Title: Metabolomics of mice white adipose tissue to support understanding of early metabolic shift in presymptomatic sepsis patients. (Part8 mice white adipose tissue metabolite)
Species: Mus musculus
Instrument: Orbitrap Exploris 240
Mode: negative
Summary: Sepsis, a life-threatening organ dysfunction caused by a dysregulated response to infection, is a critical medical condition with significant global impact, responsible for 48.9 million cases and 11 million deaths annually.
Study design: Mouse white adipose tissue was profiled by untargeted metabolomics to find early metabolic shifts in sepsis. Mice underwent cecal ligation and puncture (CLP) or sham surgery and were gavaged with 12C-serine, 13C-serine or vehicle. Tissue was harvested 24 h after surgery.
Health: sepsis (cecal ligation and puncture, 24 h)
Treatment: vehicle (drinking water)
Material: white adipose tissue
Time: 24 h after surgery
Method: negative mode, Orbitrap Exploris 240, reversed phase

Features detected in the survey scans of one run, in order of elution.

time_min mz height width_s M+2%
1.51 293.885 3.7e4 10 -
1.51 189.088 3.5e4 4 -
1.51 126.874 3.1e4 8 -
1.52 428.141 7.3e4 4 -
1.53 238.875 1.7e5 3 -
1.53 185.845 1.6e5 3 -
1.53 159.869 1.4e5 5 -
1.53 228.846 1.3e5 3 -
1.53 346.963 1.3e5 2 -
1.53 148.879 1.2e5 3 -
1.53 258.075 1.2e5 3 -
1.53 199.899 1.1e5 10 -
1.53 248.904 1.0e5 4 -
1.53 180.879 9.9e4 3 -
1.53 134.988 9.5e4 43 -
1.53 193.877 9.5e4 3 -
1.53 230.843 8.4e4 3 -
1.53 149.887 7.7e4 3 -
1.53 240.872 7.5e4 3 -
1.53 210.879 7.3e4 3 -
1.53 220.909 7.3e4 3 -
1.53 231.871 6.4e4 10 -
1.53 218.817 5.5e4 3 -
1.53 158.908 4.9e4 3 -
1.53 494.790 4.6e4 10 -
1.53 242.852 4.2e4 5 -
1.53 220.814 4.1e4 3 -
1.53 153.900 3.8e4 12 -
1.53 150.877 3.8e4 3 -
1.53 195.874 3.6e4 2 -
1.53 210.867 3.4e4 5 -
1.53 169.907 3.4e4 12 -
1.54 310.986 1.6e5 3 -
1.54 336.091 1.4e5 3 -
1.54 321.015 7.6e4 3 -
1.54 293.924 3.6e4 6 -
1.55 233.930 1.6e5 7 -
1.55 170.941 1.6e5 51 -
1.55 162.893 1.2e5 5 -
1.55 274.985 1.1e5 3 -
1.55 229.987 1.0e5 3 -
1.55 154.947 9.7e4 46 -
1.55 100.934 9.0e4 5 -
1.55 156.895 7.1e4 4 -
1.55 160.893 7.0e4 34 -
1.55 196.941 6.6e4 22 -
1.55 159.894 6.5e4 7 -
1.55 161.894 5.5e4 7 -
1.55 158.893 4.5e4 5 -
1.55 190.888 4.4e4 3 -
1.55 200.933 4.1e4 23 -
1.55 164.895 3.8e4 7 -
1.55 184.890 3.4e4 5 -
1.56 71.014 1.8e5 3 -
1.56 85.029 1.0e5 3 -
1.56 322.114 9.7e4 2 -
1.56 162.983 8.1e4 25 -
1.56 219.015 7.2e4 3 -
1.56 250.003 6.7e4 2 -
1.56 297.874 6.5e4 3 -
1.56 87.009 6.2e4 8 -
1.56 237.025 5.7e4 3 -
1.56 188.913 4.9e4 3 -
1.56 83.014 4.7e4 3 -
1.56 299.871 4.5e4 4 -
1.56 210.983 4.3e4 3 -
1.57 365.036 1.9e5 3 -
1.57 335.942 1.7e5 4 -
1.57 471.935 1.5e5 2 -
1.57 208.986 1.5e5 3 -
1.57 435.958 1.4e5 3 -
1.57 306.989 1.0e5 3 -
1.57 281.905 8.4e4 4 -
1.57 353.858 8.3e4 5 -
1.57 229.048 8.2e4 3 -
1.57 319.878 7.5e4 5 -
1.57 355.009 7.3e4 3 -
1.57 338.891 6.7e4 3 -
1.57 313.889 6.5e4 3 -
1.57 318.932 5.9e4 3 -
1.57 417.947 5.5e4 2 -
1.57 272.934 5.1e4 3 -
1.57 435.867 5.1e4 4 -
1.57 262.905 4.9e4 3 -
1.57 178.885 4.4e4 5 -
1.57 214.861 3.8e4 4 -
1.57 364.905 3.4e4 3 -
1.57 355.855 3.1e4 3 -
1.58 290.088 1.6e5 3 -
1.58 351.861 8.5e4 3 -
1.58 418.864 3.5e4 3 -
1.61 115.004 8.1e4 4 -
1.61 221.902 8.0e4 4 -
1.61 257.879 5.4e4 3 -
1.61 215.937 5.0e4 3 -
1.61 177.913 4.0e4 3 -
1.61 232.939 3.6e4 3 -
1.61 259.876 3.5e4 3 -
1.62 255.822 1.2e5 30 -
1.62 257.819 1.1e5 30 -
1.62 207.051 7.2e4 4 -
1.63 350.109 4.6e4 3 -
1.66 197.808 1.5e5 29 -
1.66 195.811 1.2e5 29 -
1.66 144.923 8.6e4 11 -
1.66 199.805 8.4e4 13 -
1.66 228.846 7.8e4 27 -
1.66 283.856 7.2e4 11 -
1.66 230.843 6.1e4 28 -
1.66 119.908 6.0e4 3 -
1.66 203.844 4.3e4 14 -
1.66 171.879 4.1e4 4 -
1.66 285.853 3.9e4 11 -
1.66 159.860 3.5e4 12 -
1.66 101.934 3.5e4 4 -
1.67 133.907 7.7e4 6 -
1.67 287.926 7.1e4 4 -
1.67 317.937 7.1e4 3 -
1.67 289.923 4.6e4 3 -
1.67 319.934 4.0e4 3 -
1.67 215.905 3.8e4 12 -
1.67 216.870 3.2e4 27 -
1.72 125.899 4.6e4 27 -
1.72 205.936 3.3e4 29 -
1.73 163.941 1.5e5 30 -
1.73 153.913 1.1e5 28 -
1.73 281.872 9.9e4 4 -
1.73 261.909 4.7e4 4 -
1.73 141.912 4.5e4 27 -
1.73 244.906 4.4e4 5 -
1.73 155.910 4.4e4 26 -
1.73 103.920 4.3e4 30 -
1.73 315.851 3.9e4 4 -
1.73 271.937 3.8e4 4 -
1.74 129.936 2.1e5 5 -
1.74 279.875 1.8e5 5 -
1.74 219.863 1.8e5 28 -
1.74 187.874 1.7e5 28 -
1.74 173.926 1.1e5 5 -
1.74 189.871 1.1e5 28 -
1.74 213.873 9.9e4 27 -
1.74 143.884 8.9e4 11 -
1.74 293.885 8.2e4 26 -
1.74 265.890 7.0e4 26 -
1.74 275.919 6.4e4 27 -
1.74 119.908 6.3e4 4 -
1.74 85.947 5.6e4 5 -
1.74 145.881 5.3e4 26 -
1.74 317.848 5.0e4 4 -
1.74 325.880 4.8e4 4 -
1.74 237.931 3.7e4 19 -
1.74 283.938 3.2e4 4 -
1.74 163.897 3.1e4 11 -
1.76 123.878 9.2e4 28 -
1.76 165.844 8.6e4 27 -
1.76 220.909 4.6e4 27 -
1.76 157.863 4.3e4 11 -
1.77 315.864 4.4e4 21 -
1.78 91.912 6.4e4 28 -
1.79 133.907 8.9e4 14 -
1.79 496.790 4.5e4 26 -
1.81 465.787 1.0e5 28 -
1.81 511.793 9.9e4 29 -
1.82 254.982 1.5e5 4 -
1.82 322.045 1.4e5 3 -
1.82 239.903 1.3e5 29 -
1.83 260.994 2.0e5 3 -
1.83 128.878 1.1e5 10 -
1.83 172.868 1.0e5 18 -
1.83 262.002 7.5e4 3 -
1.83 91.004 6.2e4 93 -
1.83 250.965 6.0e4 3 -
1.83 328.982 5.9e4 3 -
1.83 197.890 5.2e4 10 -
1.83 238.858 4.8e4 10 -
1.83 419.933 4.4e4 3 -
1.83 248.887 4.2e4 6 -
1.83 153.900 4.0e4 6 -
1.83 146.931 3.7e4 29 -
1.83 149.887 3.5e4 6 -
1.83 582.866 3.2e4 3 -
1.83 92.920 3.2e4 13 -
1.83 246.965 3.2e4 29 -
1.84 126.881 1.6e5 10 -
1.84 136.910 1.4e5 18 -
1.84 164.836 1.1e5 5 -
1.84 256.955 9.3e4 43 -
1.84 187.861 7.9e4 6 -
1.84 183.848 7.2e4 6 -
1.84 182.897 6.3e4 28 -
1.84 185.845 5.0e4 5 -
1.84 138.907 4.4e4 18 -
1.84 217.004 4.3e4 3 -
1.84 172.830 4.2e4 30 -
1.84 193.877 3.9e4 13 -
1.84 328.828 3.4e4 7 -
1.84 240.937 3.2e4 3 -
1.85 180.900 1.8e5 20 -
1.85 124.991 9.0e4 3 -
1.85 231.871 8.2e4 29 -
1.85 344.866 7.6e4 30 -
1.85 334.838 5.5e4 12 -
1.85 189.858 5.3e4 6 -
1.85 98.907 4.4e4 19 -
1.85 207.976 4.3e4 43 -
1.85 212.882 3.3e4 19 -
1.85 210.950 3.3e4 18 -
1.85 141.868 3.2e4 28 -
1.86 257.914 7.1e4 28 -
1.86 265.851 5.5e4 30 -
1.87 252.916 6.0e4 27 -
1.87 158.908 4.0e4 28 -
1.87 263.866 3.4e4 28 -
1.89 123.902 1.4e5 28 -
1.89 223.902 1.0e5 28 -
1.89 236.930 9.6e4 40 -
1.89 143.935 8.8e4 30 -
1.89 148.879 8.7e4 28 -
1.89 303.913 6.3e4 15 -
1.89 352.854 5.8e4 27 -
1.89 221.947 5.4e4 21 -
1.89 463.794 5.0e4 27 -
1.89 242.887 4.7e4 14 -
1.89 309.856 3.9e4 28 -
1.90 336.859 1.7e5 19 -
1.90 307.856 1.4e5 28 -
1.90 326.830 8.7e4 18 -
1.90 453.786 5.5e4 25 -
1.90 210.885 5.2e4 13 -
1.90 498.785 4.8e4 28 -
1.90 461.795 4.5e4 26 -
1.90 484.789 3.5e4 25 -
1.90 482.790 3.3e4 18 -
1.90 466.792 3.2e4 28 -
1.91 203.104 7.0e4 3 -
1.91 275.880 4.6e4 28 -
1.91 297.827 3.2e4 18 -
1.92 221.842 1.6e5 30 -
1.92 238.875 1.2e5 28 -
1.93 285.909 3.6e4 20 -
1.94 175.025 1.3e5 3 -
1.94 263.913 7.6e4 3 -
1.94 307.903 5.3e4 3 -
1.94 299.890 3.4e4 3 -
1.96 321.931 5.9e4 3 -
1.96 355.910 5.4e4 3 -
1.96 250.929 3.3e4 3 -
1.96 223.840 3.2e4 15 -
1.97 327.966 1.8e5 4 32
1.97 337.994 1.0e5 4 -
1.97 353.913 4.9e4 3 -
1.97 267.848 4.7e4 22 -
1.97 340.943 4.2e4 3 -
1.97 119.908 3.6e4 12 -
1.98 100.934 1.6e5 12 -
1.98 211.918 4.3e4 14 -
2.02 656.715 6.7e4 25 -
2.02 338.859 6.2e4 28 -
2.02 554.720 3.1e4 7 -
2.03 179.936 9.9e4 30 -
2.03 210.879 4.5e4 12 -
2.03 308.864 3.7e4 19 -
2.04 199.899 1.5e5 28 -
2.04 133.907 8.1e4 9 -
2.04 494.790 6.4e4 20 -
2.04 169.907 5.2e4 27 -
2.09 215.886 1.9e5 8 -
2.09 227.937 1.8e5 4 -
2.09 155.952 1.7e5 3 -
2.09 241.974 1.3e5 2 -
2.09 199.978 1.2e5 2 -
2.09 201.957 1.0e5 3 -
2.09 169.899 9.0e4 6 -
2.09 99.926 8.3e4 3 -
2.09 225.957 7.5e4 2 -
2.09 183.947 7.3e4 4 -
2.09 157.968 6.1e4 3 -
2.09 172.947 5.6e4 3 -
2.09 87.009 4.7e4 6 -
2.09 217.883 3.5e4 6 -
2.09 201.038 3.5e4 3 -
2.09 390.906 3.3e4 4 -
2.10 188.949 1.8e5 4 -
2.10 346.880 1.8e5 5 -
2.10 229.952 1.5e5 4 22
2.10 229.972 1.5e5 4 -
2.10 268.978 1.4e5 4 -
2.10 420.916 1.4e5 4 -
2.10 332.900 1.3e5 4 26
2.10 144.959 1.2e5 5 -
2.10 203.014 9.8e4 4 -
2.10 464.943 7.6e4 4 -
2.10 313.004 7.2e4 3 -
2.10 410.888 7.0e4 4 -
2.10 376.926 6.7e4 3 -
2.10 375.918 6.4e4 4 -
2.10 185.963 6.4e4 4 -
2.10 267.944 5.4e4 4 -
2.10 234.976 4.6e4 4 -
2.10 143.952 4.3e4 6 -
2.10 242.979 4.1e4 3 -
2.10 227.973 4.1e4 3 -
2.10 216.894 4.0e4 5 -
2.10 221.012 3.9e4 3 -
2.10 411.894 3.6e4 4 -
2.10 71.014 3.3e4 4 -
2.10 344.885 3.3e4 4 -
2.10 306.936 3.3e4 4 -
2.12 377.898 1.1e5 4 35
2.12 180.917 1.0e5 4 -
2.12 188.921 7.7e4 4 -
2.12 367.869 6.9e4 6 -
2.12 392.885 6.9e4 4 -
2.12 115.021 6.1e4 5 -
2.12 535.830 5.6e4 4 -
2.12 322.872 4.9e4 4 -
2.12 214.897 4.6e4 4 -
2.12 231.099 3.1e4 4 -
2.13 262.909 1.8e5 6 -
2.13 259.910 1.3e5 6 -
2.13 260.909 1.2e5 6 -
2.13 256.911 1.1e5 6 -
2.13 264.912 6.7e4 7 -
2.13 179.928 6.7e4 7 -
2.13 261.910 6.5e4 6 -
2.13 102.934 6.4e4 6 -
2.13 258.909 6.1e4 6 -
2.13 339.838 5.9e4 6 -
2.13 196.957 4.1e4 6 -
2.13 273.901 3.6e4 7 -
2.13 204.993 3.6e4 6 -
2.13 336.880 3.5e4 6 -
2.13 342.887 3.1e4 6 -
2.14 223.918 1.6e5 7 -
2.14 233.947 1.4e5 7 -
2.14 334.880 9.7e4 7 -
2.14 422.896 5.6e4 4 -
2.14 189.957 5.6e4 8 -
2.14 225.915 5.1e4 7 -
2.14 537.808 4.2e4 6 -
2.14 412.867 4.2e4 4 -
2.14 324.851 3.5e4 4 -
2.15 379.877 8.3e4 5 -
2.16 369.848 6.7e4 4 -
2.16 189.858 3.6e4 10 -
2.19 102.934 5.0e4 4 -
2.20 257.819 9.1e4 33 -
2.20 259.816 3.3e4 35 -
2.21 255.822 1.0e5 38 -
2.22 144.923 1.9e5 12 -
2.22 201.957 1.4e5 3 -
2.22 173.926 1.4e5 13 -
2.22 119.908 1.0e5 5 -
2.22 157.968 8.5e4 4 -
2.22 99.926 7.0e4 4 -
2.22 199.805 6.5e4 45 -
2.22 243.968 6.4e4 4 -
2.22 173.962 6.1e4 4 -
2.22 101.934 5.6e4 4 -
2.22 115.921 5.6e4 5 -
2.22 134.895 5.4e4 4 -
2.22 163.897 3.5e4 11 -
2.25 102.934 6.8e4 5 -
2.25 85.947 6.6e4 13 -
2.25 216.870 4.5e4 15 -
2.25 191.867 3.2e4 70 -
2.26 133.907 9.8e4 13 -
2.30 191.020 5.6e4 5 -
2.34 123.902 1.5e5 12 -
2.34 292.966 4.8e4 4 -
2.34 148.044 4.0e4 4 -
2.34 221.947 3.2e4 35 -
2.34 218.867 3.1e4 9 -
2.35 235.932 3.5e4 8 -
2.36 102.934 6.9e4 15 -
2.38 145.941 4.3e4 45 -
2.41 315.864 4.2e4 110 -
2.44 344.866 6.8e4 20 -
2.44 98.907 5.2e4 10 -
2.45 170.833 6.4e4 27 -
2.45 153.900 5.7e4 5 -
2.45 159.869 5.2e4 15 -
2.45 193.877 3.7e4 8 -
2.46 157.872 2.0e5 16 -
2.46 126.881 1.6e5 6 -
2.46 136.910 1.5e5 9 -
2.46 128.878 1.1e5 6 -
2.46 134.988 1.0e5 143 -
2.46 187.861 9.6e4 6 -
2.46 256.955 9.6e4 10 -
2.46 231.871 9.1e4 112 -
2.46 210.885 5.6e4 5 -
2.46 185.845 4.4e4 7 -
2.46 267.848 4.1e4 38 -
2.46 168.836 4.1e4 19 -
2.46 248.887 4.1e4 5 -
2.46 141.868 3.2e4 12 -
2.47 136.863 1.9e5 10 -
2.47 221.842 1.6e5 50 -
2.47 183.848 7.9e4 5 -
